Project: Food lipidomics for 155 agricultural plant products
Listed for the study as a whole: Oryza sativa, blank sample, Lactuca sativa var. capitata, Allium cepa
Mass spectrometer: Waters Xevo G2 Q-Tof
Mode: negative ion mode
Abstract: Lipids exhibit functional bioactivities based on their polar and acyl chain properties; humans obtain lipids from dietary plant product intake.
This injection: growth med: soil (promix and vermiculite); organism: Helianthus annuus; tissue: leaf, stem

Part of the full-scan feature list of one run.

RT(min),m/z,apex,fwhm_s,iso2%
3.24,123.054,1.6e2,6,-
3.25,763.454,5.9e2,4,-
3.25,825.481,3.1e2,5,-
3.25,816.545,2.0e2,5,-
3.27,142.881,1.8e2,13,-
3.27,906.615,1.6e2,5,-
3.27,819.556,5.3e2,7,-
3.27,120.056,2.0e2,6,-
3.27,634.442,1.6e2,9,-
3.29,672.469,2.4e2,4,-
3.30,816.475,3.5e2,4,-
3.30,106.038,1.6e2,10,-
3.31,728.474,5.3e2,3,-
3.31,665.414,2.6e2,4,-
3.32,928.608,1.9e2,3,-
3.32,673.489,1.7e2,5,-
3.33,1143.623,6.4e2,3,-
3.33,747.495,3.6e2,5,-
3.33,696.466,1.6e2,3,-
3.34,830.509,7.6e2,3,-
3.34,693.456,6.2e2,7,-
3.34,751.465,5.0e2,3,-
3.34,633.430,4.9e2,5,-
3.34,800.549,2.9e2,4,-
3.34,159.978,1.9e2,3,-
3.34,137.035,1.7e2,3,-
3.34,739.459,4.0e2,2,-
3.34,979.543,3.9e2,2,-
3.34,716.456,3.6e2,1,-
3.34,851.489,3.2e2,3,-
3.34,695.473,5.2e2,5,-
3.34,669.451,4.5e2,7,-
3.34,836.407,3.9e2,4,-
3.34,767.497,3.2e2,5,-
3.34,912.586,3.2e2,5,-
3.34,320.718,2.6e2,11,-
3.34,691.443,2.4e2,3,-
3.34,461.359,2.0e2,4,-
3.36,355.317,3.3e2,4,-
3.38,187.940,1.6e2,4,-
